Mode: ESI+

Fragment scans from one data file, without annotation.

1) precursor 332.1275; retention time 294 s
147.0439, 35%
311.6142, 100%
312.1161, 29%
320.6210, 42%

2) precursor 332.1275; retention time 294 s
311.6144, 100%
317.0616, 61%
320.6190, 86%

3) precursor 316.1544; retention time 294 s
255.1956, 17%
316.1547, 100%

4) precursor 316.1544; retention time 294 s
298.1434, 100%
316.1543, 13%

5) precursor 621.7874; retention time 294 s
582.2789, 100%
583.2826, 24%
590.2665, 33%
591.2660, 19%
621.7874, 79%

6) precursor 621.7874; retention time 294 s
279.0380, 100%
582.7781, 46%

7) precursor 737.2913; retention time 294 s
737.2911, 100%

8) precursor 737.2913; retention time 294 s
92.0268, 29%
145.0280, 28%
177.0546, 100%
737.2897, 65%

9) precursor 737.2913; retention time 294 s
145.0281, 23%
177.0544, 100%
737.2949, 56%

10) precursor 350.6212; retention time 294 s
320.1026, 24%
332.1275, 100%
333.1308, 13%
339.1198, 15%
340.1138, 78%
341.1159, 25%
342.0980, 34%

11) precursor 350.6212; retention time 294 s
92.0288, 15%
147.0438, 100%
239.0872, 24%
312.1156, 59%
321.1199, 32%

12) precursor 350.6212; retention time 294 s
147.0437, 88%
239.0877, 32%
266.9103, 24%
312.1157, 100%
321.1212, 37%

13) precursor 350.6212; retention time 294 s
147.0437, 100%
266.9111, 33%
312.1155, 84%
321.1196, 36%

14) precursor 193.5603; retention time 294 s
175.0667, 39%
193.5603, 100%

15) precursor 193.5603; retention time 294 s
58.0659, 34%
59.0499, 41%
79.0218, 25%
116.0053, 58%
125.0106, 22%
131.0274, 25%
135.0442, 100%
152.9497, 30%
170.9590, 28%

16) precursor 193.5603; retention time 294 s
58.0658, 32%
59.0498, 36%
79.0217, 30%
92.0295, 33%
116.0051, 69%
131.0268, 31%
135.0438, 100%
152.9507, 26%
170.9586, 35%
175.1485, 26%

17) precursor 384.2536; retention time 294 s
384.2534, 100%

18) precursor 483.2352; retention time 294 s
423.3620, 100%
424.3654, 36%
483.2352, 29%

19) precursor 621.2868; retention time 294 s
582.2789, 79%
583.2826, 19%
590.2665, 26%
591.2660, 15%
621.2868, 100%

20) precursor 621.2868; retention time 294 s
92.0249, 94%
219.0181, 64%
237.0272, 55%
279.0392, 100%

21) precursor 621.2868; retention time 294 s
92.0269, 100%
279.0382, 79%

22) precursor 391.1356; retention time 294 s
213.0597, 13%
222.0652, 18%
244.0965, 49%
272.0730, 47%
282.0667, 25%
311.0799, 35%
349.1641, 50%
386.1805, 73%
387.1826, 13%
391.1356, 100%

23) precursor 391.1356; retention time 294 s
79.0214, 9%
149.0233, 29%
252.9145, 9%
391.1353, 100%

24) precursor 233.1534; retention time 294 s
233.1536, 100%

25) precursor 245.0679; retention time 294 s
226.5742, 48%
245.0679, 100%

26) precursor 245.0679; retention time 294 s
84.9601, 73%
88.9531, 8%
102.9705, 11%
162.9736, 26%
166.9954, 6%
180.9841, 100%
185.0055, 13%
189.0545, 9%
198.9946, 18%
199.1112, 6%

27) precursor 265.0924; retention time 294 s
226.5742, 22%
245.0679, 46%
246.5987, 24%
265.0924, 100%

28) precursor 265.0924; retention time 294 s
55.9351, 6%
61.0113, 9%
62.0191, 100%
71.9297, 12%
90.9479, 8%
151.9590, 11%
179.9539, 16%
223.9436, 47%
235.0911, 6%
241.9538, 14%

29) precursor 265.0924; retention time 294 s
55.9351, 7%
61.0113, 9%
62.0191, 100%
71.9299, 10%
90.9479, 10%
151.9590, 11%
161.9433, 8%
179.9533, 18%
223.9434, 59%
241.9540, 15%

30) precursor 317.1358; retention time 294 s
265.0924, 100%
265.5940, 25%
317.1360, 90%

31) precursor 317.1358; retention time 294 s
92.0283, 11%
317.1359, 100%

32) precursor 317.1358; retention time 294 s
92.0285, 17%
302.0426, 23%
317.1360, 100%

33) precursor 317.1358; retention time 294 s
92.0287, 24%
317.1358, 100%

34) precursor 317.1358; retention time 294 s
92.0249, 63%
92.0312, 48%
317.1357, 100%

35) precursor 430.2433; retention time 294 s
245.0679, 42%
265.0924, 91%
304.0994, 23%
317.1360, 81%
318.1392, 19%
413.2170, 23%
414.2203, 5%
430.2433, 100%

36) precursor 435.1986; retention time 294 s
245.0679, 42%
265.0924, 91%
304.0994, 23%
430.2433, 100%
431.2470, 23%
435.1986, 76%

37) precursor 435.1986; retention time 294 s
435.1968, 100%

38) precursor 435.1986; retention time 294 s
435.1985, 100%

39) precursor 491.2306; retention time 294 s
245.0679, 38%
245.1171, 65%
246.1207, 13%
265.0924, 83%
304.0994, 21%
430.2435, 100%
431.2470, 21%
435.1988, 69%
466.1277, 16%
491.2309, 51%

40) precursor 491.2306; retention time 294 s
79.0217, 35%
131.0856, 90%
177.0903, 17%
233.1534, 100%

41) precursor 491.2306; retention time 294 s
92.0245, 27%
131.0856, 91%
233.1531, 100%

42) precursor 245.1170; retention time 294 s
226.5742, 28%
245.1171, 100%

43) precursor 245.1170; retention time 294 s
84.9600, 100%
102.9703, 13%
157.0113, 6%
162.9735, 25%
166.9953, 6%
180.9838, 91%
185.0053, 11%
189.0539, 6%
198.9944, 19%
199.1113, 5%

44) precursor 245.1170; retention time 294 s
84.9600, 100%
88.9527, 6%
102.9702, 13%
162.9733, 28%
166.9952, 7%
180.9838, 96%
184.9778, 6%
185.0056, 15%
189.0540, 7%
198.9945, 18%

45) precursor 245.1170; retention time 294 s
84.9601, 89%
88.9528, 7%
102.9705, 12%
157.0110, 8%
162.9734, 26%
180.9841, 100%
185.0059, 18%
189.0547, 9%
198.9948, 18%
245.1163, 7%

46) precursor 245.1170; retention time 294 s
84.9599, 83%
88.9526, 7%
102.9700, 12%
157.0111, 7%
162.9732, 25%
180.9837, 100%
184.9769, 6%
185.0053, 16%
189.0544, 6%
198.9942, 18%

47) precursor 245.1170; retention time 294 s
84.9599, 73%
102.9701, 11%
162.9731, 27%
166.9950, 6%
180.9837, 100%
184.9769, 5%
185.0052, 16%
189.0543, 5%
198.9945, 17%
203.9998, 6%

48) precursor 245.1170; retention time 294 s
84.9600, 86%
102.9702, 12%
162.9733, 30%
166.9954, 6%
180.9839, 100%
184.9772, 9%
185.0055, 16%
189.0551, 9%
198.9943, 19%
199.1107, 8%

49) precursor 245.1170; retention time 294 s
84.9601, 67%
102.9705, 10%
162.9735, 25%
166.9949, 7%
180.9841, 100%
184.9774, 8%
185.0053, 14%
189.0544, 6%
198.9948, 21%
204.0006, 6%

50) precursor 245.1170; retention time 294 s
84.9601, 68%
102.9701, 9%
162.9736, 25%
166.9954, 6%
180.9841, 100%
184.9779, 6%
185.0055, 18%
189.0546, 6%
198.9946, 20%
204.0001, 5%

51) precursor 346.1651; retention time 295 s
346.1650, 100%

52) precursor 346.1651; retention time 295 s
268.1334, 59%
328.1545, 100%
346.1643, 25%

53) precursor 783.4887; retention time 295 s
582.2789, 85%
583.2826, 20%
590.2665, 28%
591.2660, 16%
621.7874, 67%
622.7903, 12%
783.4886, 100%

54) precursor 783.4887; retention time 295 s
92.0253, 100%
92.0312, 89%
125.0962, 94%

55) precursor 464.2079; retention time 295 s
423.3254, 24%
445.7140, 40%
464.2079, 100%

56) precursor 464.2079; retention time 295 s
92.0304, 68%
279.0396, 100%
321.0483, 58%

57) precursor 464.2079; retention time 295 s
279.0380, 100%
321.0489, 51%
425.1997, 55%

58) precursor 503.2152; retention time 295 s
376.1654, 66%
377.1684, 21%
423.3254, 24%
445.7140, 40%
464.2079, 100%
465.2102, 17%
472.1947, 27%
473.1956, 12%
503.2152, 66%

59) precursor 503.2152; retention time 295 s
279.0401, 100%

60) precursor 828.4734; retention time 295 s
85.0284, 100%
469.3334, 88%
